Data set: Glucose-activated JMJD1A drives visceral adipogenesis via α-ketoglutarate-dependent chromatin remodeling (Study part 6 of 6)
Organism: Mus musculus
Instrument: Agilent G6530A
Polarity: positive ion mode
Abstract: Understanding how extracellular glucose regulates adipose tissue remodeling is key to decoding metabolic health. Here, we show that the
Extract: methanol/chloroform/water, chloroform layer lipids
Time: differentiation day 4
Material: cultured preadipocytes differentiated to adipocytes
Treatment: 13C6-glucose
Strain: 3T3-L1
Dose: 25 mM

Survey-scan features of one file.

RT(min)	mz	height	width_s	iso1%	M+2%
0.10	235.000	3.3e2	4	-	-
0.13	269.213	3.4e2	5	-	-
0.22	102.126	2.6e2	10	-	-
0.26	401.290	3.4e2	13	-	-
0.27	113.132	4.0e2	8	-	-
0.28	269.215	3.4e2	6	-	-
0.29	311.310	2.7e2	18	-	-
0.30	284.295	2.9e2	17	-	-
0.33	386.270	1.1e3	19	-	-
0.34	280.162	3.5e2	7	-	-
0.35	101.062	2.9e2	5	-	-
0.36	312.325	5.4e2	13	-	-
0.36	175.096	2.5e2	5	-	-
0.36	280.159	2.5e2	5	-	-
0.37	269.212	3.2e2	5	-	-
0.38	206.091	5.6e2	3	-	-
0.39	263.086	1.1e3	3	-	-
0.39	192.097	9.4e2	3	-	-
0.39	608.084	9.0e2	3	-	-
0.39	324.058	6.9e2	5	-	-
0.39	809.008	5.1e2	4	-	-
0.39	410.027	5.1e2	4	-	-
0.39	407.014	2.6e2	3	-	-
0.40	384.112	7.8e2	3	-	-
0.40	387.122	2.5e2	3	-	-
0.41	189.086	1.0e3	3	-	-
0.41	162.022	6.9e2	4	-	-
0.41	123.055	6.0e2	3	-	-
0.41	173.021	3.0e2	3	-	-
0.43	348.071	1.1e3	3	-	-
0.43	669.131	9.3e2	4	-	-
0.43	219.098	6.2e2	3	-	-
0.43	162.076	5.9e2	3	-	-
0.43	262.126	5.1e2	5	-	-
0.44	119.043	7.2e2	4	-	-
0.44	231.099	6.3e2	3	-	-
0.44	519.218	4.8e2	3	-	-
0.44	247.128	4.1e2	4	-	-
0.44	424.174	3.7e2	3	-	-
0.45	305.084	1.0e3	5	-	-
0.45	275.139	9.9e2	5	-	-
0.45	216.064	5.6e2	3	-	-
0.46	272.135	1.0e3	3	-	-
0.46	217.154	9.6e2	4	-	-
0.46	105.084	5.6e2	3	-	-
0.46	188.072	4.2e2	3	-	-
0.46	373.149	4.0e2	7	-	-
0.46	158.119	3.5e2	2	-	-
0.46	194.071	2.8e2	4	-	-
0.47	202.061	1.1e3	4	-	-
0.47	119.086	1.0e3	5	-	-
0.47	262.164	9.6e2	4	-	-
0.47	265.088	9.5e2	3	-	-
0.47	250.111	9.1e2	5	-	-
0.47	346.046	6.6e2	3	-	-
0.47	123.047	5.2e2	3	-	-
0.47	108.011	4.7e2	3	-	-
0.47	410.110	4.2e2	3	-	-
0.47	144.100	3.6e2	9	-	-
0.48	422.105	5.2e2	2	-	-
0.48	172.142	2.5e2	4	-	-
0.49	207.013	7.5e2	3	-	-
0.49	370.102	4.6e2	3	-	-
0.49	201.933	4.6e2	2	-	-
0.50	256.093	6.3e2	4	-	-
0.50	224.987	4.8e2	7	-	-
0.50	269.212	2.6e2	5	-	-
0.51	243.022	9.3e2	4	-	-
0.51	289.142	7.2e2	5	-	-
0.51	123.053	3.8e2	8	-	-
0.52	258.997	8.1e2	5	-	-
0.52	262.082	4.3e2	5	-	-
0.52	134.118	3.6e2	8	-	-
0.55	189.053	5.6e2	5	-	-
0.55	207.160	2.5e2	11	-	-
0.56	284.136	7.4e2	5	-	-
0.58	168.065	5.0e2	5	-	-
0.59	234.159	8.1e2	3	-	-
0.59	448.065	6.2e2	3	-	-
0.59	429.238	4.5e2	18	30	-
0.59	373.155	2.5e2	3	-	-
0.60	451.060	4.7e2	3	-	-
0.60	239.148	4.6e2	4	-	-
0.60	162.147	4.5e2	4	-	-
0.60	194.031	4.4e2	5	-	-
0.60	144.104	3.8e2	4	-	-
0.60	203.148	3.1e2	7	-	-
0.61	161.130	1.0e3	12	-	-
0.61	130.087	1.0e3	13	-	-
0.61	189.157	4.8e2	8	-	-
0.61	279.157	4.5e2	9	-	-
0.61	284.295	3.0e2	12	-	-
0.61	372.251	2.8e2	8	-	-
0.62	110.071	1.1e3	9	-	-
0.62	215.074	7.7e2	3	-	-
0.62	293.022	6.9e2	3	-	-
0.62	170.091	6.7e2	7	-	-
0.62	102.127	4.3e2	9	-	-
0.62	400.285	4.2e2	20	-	-
0.62	200.114	3.7e2	11	-	-
0.62	113.106	2.6e2	5	-	-
0.64	100.112	5.9e2	23	-	-
0.64	386.270	5.0e2	18	30	-
0.64	117.096	3.2e2	8	-	-
0.65	156.138	7.9e2	3	-	-
0.65	176.119	6.2e2	5	-	-
0.65	234.018	5.2e2	13	-	-
0.65	134.080	2.6e2	9	-	-
0.65	179.127	2.5e2	3	-	-
0.66	169.057	2.9e2	9	-	-
0.67	312.324	4.1e2	8	-	-
0.67	433.087	3.6e2	9	-	-
0.67	366.372	2.9e2	15	-	-
0.68	135.102	1.0e3	7	-	-
0.68	258.111	3.0e2	11	-	-
0.68	109.100	2.7e2	9	-	-
0.70	144.101	3.5e2	9	-	-
0.70	187.132	3.0e2	11	-	-
0.71	269.215	3.2e2	11	-	-
0.72	114.091	4.8e2	7	-	-
0.72	602.172	4.0e2	21	-	-
0.73	134.078	2.9e2	10	-	-
0.75	600.173	7.9e2	26	-	-
0.75	172.147	5.7e2	26	-	-
0.75	148.077	3.4e2	4	-	-
0.75	110.010	2.6e2	18	-	-
0.76	419.087	6.8e2	10	25	-
0.76	386.274	4.7e2	4	-	-
0.77	399.143	1.1e3	31	-	-
0.77	120.067	3.1e2	7	-	-
0.78	117.093	3.3e2	7	-	-
0.78	176.119	3.2e2	6	-	-
0.79	791.233	2.5e2	25	-	-
0.80	193.141	5.5e2	7	-	-
0.81	373.058	5.0e2	3	-	-
0.81	251.066	4.7e2	4	-	-
0.81	230.137	3.9e2	4	-	-
0.81	163.133	3.8e2	5	-	-
0.82	213.112	4.0e2	4	-	-
0.82	114.094	2.7e2	7	-	-
0.82	207.157	2.6e2	16	-	-
0.83	132.102	5.1e2	15	-	-
0.83	400.145	3.1e2	23	-	-
0.83	365.362	2.7e2	29	-	-
0.85	258.075	2.8e2	8	-	-
0.88	166.082	5.6e2	12	-	-
0.88	386.272	3.7e2	9	-	-
0.88	200.112	3.5e2	3	-	-
0.88	141.958	3.4e2	8	-	-
0.89	246.177	3.4e2	4	-	-
0.90	247.038	1.1e3	33	-	-
0.90	225.132	5.9e2	29	-	-
0.90	148.074	3.5e2	16	-	-
0.91	101.062	3.0e2	3	-	-
0.91	102.129	2.7e2	12	-	-
0.93	584.199	2.8e2	27	-	-
0.93	146.120	2.7e2	6	-	-
0.95	436.343	3.0e2	12	-	-
0.96	312.329	3.8e2	5	-	-
0.96	258.112	3.6e2	11	-	-
0.96	269.215	3.6e2	11	-	-
0.96	517.093	2.7e2	10	-	-
0.96	185.079	2.5e2	13	-	-
0.97	210.047	3.2e2	13	-	-
0.98	428.074	2.8e2	7	-	-
1.00	293.100	6.8e2	15	-	-
1.00	429.073	4.1e2	15	-	-
1.01	394.134	1.1e3	25	-	-
1.01	194.071	5.4e2	22	-	-
1.01	312.324	4.9e2	5	31	-
1.01	129.101	4.8e2	34	-	-
1.01	102.126	3.0e2	9	-	-
1.01	120.067	2.8e2	9	-	-
1.02	202.060	1.0e3	14	-	-
1.02	427.074	7.4e2	39	-	-
1.02	593.176	4.8e2	21	-	-
1.02	282.973	3.0e2	13	-	-
1.02	148.093	2.9e2	5	-	-
1.02	372.153	2.7e2	9	-	-
1.03	419.084	1.0e3	36	-	-
1.03	237.177	4.0e2	7	-	-
1.03	421.089	3.3e2	11	-	-
1.03	200.111	2.5e2	13	-	-
1.03	210.048	2.5e2	7	-	-
1.04	149.083	5.1e2	27	-	-
1.04	435.063	3.2e2	12	-	-
1.04	455.061	3.1e2	19	-	-
1.04	297.095	3.0e2	16	-	-
1.04	214.127	2.8e2	10	-	-
1.06	439.087	5.0e2	17	-	-
1.07	134.075	2.9e2	5	-	-
1.07	284.971	2.6e2	21	-	-
1.08	122.096	2.6e2	10	-	-
1.08	166.084	2.5e2	6	-	-
1.09	403.111	4.6e2	27	-	-
1.09	156.075	3.1e2	11	-	-
1.09	207.071	3.0e2	6	-	-
1.09	246.041	2.7e2	13	-	-
1.09	182.048	2.6e2	5	-	-
1.11	437.102	1.0e3	42	23	-
1.11	280.974	3.2e2	9	-	-
1.12	110.010	2.5e2	5	-	-
1.13	439.091	4.9e2	6	-	-
1.13	134.080	3.7e2	11	-	-
1.13	187.135	2.5e2	6	-	-
1.14	185.116	3.1e2	9	-	-
1.16	172.151	5.4e2	5	-	-
1.16	436.105	5.3e2	41	-	-
1.16	130.087	2.9e2	17	-	-
1.17	226.110	3.1e2	5	-	-
1.17	125.095	2.8e2	7	-	-
1.17	117.097	2.5e2	4	-	-
1.19	133.087	3.0e2	4	-	-
1.20	175.118	5.0e2	7	-	-
1.20	311.315	2.9e2	5	-	-
1.22	101.062	3.8e2	4	-	-
1.22	269.215	3.4e2	7	-	-
1.23	393.337	1.1e3	44	-	-
1.23	225.129	4.8e2	12	-	-
1.25	420.130	5.1e2	12	-	-
1.25	207.160	4.7e2	21	-	-
1.25	439.084	4.1e2	7	-	-
1.27	173.062	3.6e2	8	-	-
1.27	421.086	2.8e2	7	-	-
1.29	209.084	5.6e2	29	-	-
1.30	125.069	2.5e2	6	-	-
1.32	119.090	5.3e2	98	-	-
1.32	156.074	3.6e2	9	-	-
1.32	142.025	2.8e2	3	-	-
1.34	421.128	9.1e2	24	-	-
1.35	137.068	3.2e2	9	-	-
1.37	429.070	3.6e2	22	-	-
1.37	194.070	3.6e2	9	-	-
1.37	389.135	3.0e2	8	-	-
1.37	132.101	2.5e2	13	-	-
1.38	585.196	6.8e2	11	-	-
1.38	226.107	3.2e2	6	-	-
1.38	390.176	3.0e2	10	-	-
1.38	413.107	2.9e2	11	-	-
1.38	296.245	2.8e2	9	-	-
1.38	147.111	2.7e2	11	-	-
1.39	107.069	5.3e2	5	-	-
1.39	116.070	4.7e2	5	-	-
1.39	403.111	4.2e2	11	-	-
1.39	600.165	4.1e2	5	-	-
1.39	115.076	2.5e2	5	-	-
1.40	163.134	9.4e2	4	-	-
1.40	130.161	8.3e2	22	-	-
1.40	134.078	4.0e2	17	-	-
1.41	399.144	7.4e2	18	-	-
1.41	202.059	6.4e2	9	-	-
1.41	396.130	5.3e2	7	31	-
1.41	107.073	4.9e2	5	-	-
1.41	149.083	3.8e2	13	-	-
1.41	372.152	3.7e2	13	-	-
1.41	584.199	3.4e2	8	-	-
1.41	435.065	3.2e2	10	-	-
1.41	441.082	2.8e2	20	-	-
1.41	148.095	2.8e2	13	-	-
1.41	308.092	2.6e2	7	-	-
1.41	586.197	2.6e2	8	-	-
1.42	387.134	9.4e2	17	35	-
1.42	601.168	8.2e2	10	38	-
1.42	101.108	5.8e2	68	-	-
1.42	293.097	3.9e2	8	-	-
1.42	223.042	2.7e2	5	-	-
1.43	593.177	5.4e2	9	-	-
1.43	517.102	2.8e2	15	-	-
1.43	166.081	2.7e2	9	-	-
1.45	439.088	5.2e2	17	-	-
1.46	366.371	4.0e2	13	-	-
1.48	252.187	8.4e2	48	-	-
1.48	231.066	6.0e2	34	-	-
1.48	420.132	3.6e2	9	-	-
1.48	854.050	2.7e2	11	-	-
1.51	134.082	3.1e2	13	-	-
1.52	436.340	3.7e2	48	-	-
1.53	122.097	5.2e2	5	-	-
1.54	255.232	2.8e2	17	-	-
1.55	237.182	2.9e2	5	-	-
1.55	101.061	2.7e2	12	-	-
1.56	224.185	3.1e2	4	-	-
1.58	280.160	2.9e2	7	-	-
1.58	113.107	2.7e2	19	-	-
1.59	253.184	3.0e2	9	-	-
1.62	312.326	6.4e2	40	-	-
1.64	225.129	4.3e2	7	-	-
1.66	311.311	2.9e2	21	-	-
1.67	280.164	2.6e2	7	-	-
1.69	187.131	3.1e2	11	-	-
1.69	117.093	2.7e2	5	-	-
1.70	134.078	2.6e2	7	-	-
1.71	177.114	2.5e2	9	-	-
1.72	225.131	5.9e2	21	-	-
1.74	414.302	5.5e2	64	34	-
1.75	366.373	4.6e2	15	-	-
1.76	387.273	3.7e2	33	-	-
1.76	396.351	2.9e2	27	-	-
1.77	183.086	3.5e2	10	-	-
1.81	158.191	5.1e2	23	-	-
1.81	133.086	3.9e2	37	-	-
1.82	225.129	4.6e2	5	-	-
1.82	158.152	3.4e2	5	-	-
1.83	393.340	7.2e2	6	-	-
1.83	205.065	3.7e2	10	-	-
1.85	225.132	5.6e2	21	-	-
1.86	100.112	6.5e2	17	-	-
1.86	237.182	3.0e2	13	-	-
1.86	392.288	2.8e2	62	-	-
1.95	187.129	2.9e2	21	-	-
1.96	413.265	2.8e2	11	-	-
1.97	193.975	3.7e2	4	-	-
1.97	365.358	3.6e2	44	-	-
1.97	280.159	3.2e2	6	-	-
1.97	102.128	3.1e2	8	-	-
1.98	205.145	2.6e2	34	-	-
2.00	339.345	4.6e2	25	-	-
2.00	165.077	2.5e2	13	-	-
2.01	155.108	4.0e2	11	-	-
2.01	205.070	3.0e2	3	-	-
2.03	183.090	3.6e2	6	-	-
2.03	280.163	2.9e2	15	-	-
2.03	125.070	2.7e2	7	-	-
2.04	235.167	4.2e2	6	-	-
2.04	243.181	4.0e2	7	-	-
2.04	253.185	3.2e2	7	-	-
2.06	228.194	8.2e2	3	-	-
2.06	172.147	7.2e2	68	-	-
2.06	222.111	3.0e2	15	-	-
2.06	206.152	2.8e2	5	-	-
2.07	219.174	5.5e2	4	-	-
2.07	110.009	3.2e2	19	-	-
2.07	854.061	3.1e2	27	-	-
2.07	109.100	3.0e2	5	-	-
2.07	401.290	2.8e2	32	-	-
2.10	237.184	3.8e2	7	-	-
2.12	163.075	5.2e2	15	-	-
2.16	102.130	2.7e2	13	-	-
2.17	393.337	7.9e2	18	-	-
2.18	366.372	4.6e2	31	-	-
2.21	149.953	6.8e2	15	-	-
2.21	225.132	4.9e2	7	-	-
2.21	239.141	2.6e2	5	-	-
2.22	296.239	4.4e2	11	-	-
2.22	207.030	3.3e2	7	-	-
2.23	119.087	4.2e2	6	-	-
2.23	127.082	2.5e2	4	-	-
2.24	255.232	2.9e2	23	-	-
2.25	125.987	4.3e2	15	-	-
2.25	311.311	3.5e2	26	-	-
2.25	185.118	2.7e2	13	-	-
2.27	276.195	5.1e2	5	-	-
2.27	107.072	2.7e2	8	-	-
2.27	141.113	2.5e2	11	-	-
2.28	237.183	7.6e2	7	-	-
2.28	105.963	3.0e2	17	-	-
2.29	219.175	4.7e2	9	-	-
2.29	153.949	3.0e2	13	-	-
2.31	121.958	3.0e2	42	-	-
2.31	139.119	2.8e2	33	-	-
2.32	151.950	3.6e2	14	-	-
2.34	187.130	6.8e2	7	-	-
2.36	205.143	3.3e2	4	-	-
2.38	400.284	1.1e3	10	-	-
2.38	190.123	4.0e2	6	-	-
2.39	207.159	3.5e2	19	-	-
2.39	133.089	2.5e2	5	-	-
2.40	119.087	4.1e2	5	-	-
2.40	413.265	3.2e2	3	-	-
2.42	184.072	2.7e2	17	-	-
2.43	222.111	3.1e2	19	-	-
2.46	117.098	2.6e2	11	-	-
2.47	205.144	3.9e2	11	-	-
2.47	113.131	3.0e2	8	-	-
2.47	199.170	2.9e2	15	-	-
2.48	436.340	3.7e2	61	-	-
2.52	107.071	3.5e2	10	-	-
2.53	183.087	3.0e2	15	-	-
2.53	123.048	2.6e2	7	-	-
2.53	261.149	2.5e2	15	-	-
2.54	122.096	2.8e2	28	-	-
2.55	387.273	3.9e2	31	-	-
2.55	163.134	3.5e2	34	-	-
2.55	185.119	2.8e2	11	-	-
2.56	365.359	3.7e2	11	-	-
2.56	392.286	3.3e2	20	-	-
2.56	134.082	2.8e2	4	-	-
2.56	123.053	2.5e2	5	-	-
2.58	101.059	2.6e2	14	-	-
2.58	137.094	2.6e2	2	-	-
2.59	172.147	6.2e2	28	-	-
2.59	163.075	3.9e2	31	-	-
2.59	102.128	3.1e2	7	-	-
2.66	207.163	3.3e2	8	-	-
2.68	107.071	2.6e2	11	-	-
2.69	225.132	6.0e2	47	-	-
2.69	280.164	3.5e2	7	-	-
2.69	296.243	2.9e2	48	-	-
2.70	109.100	3.6e2	19	-	-
2.70	127.111	3.0e2	7	-	-
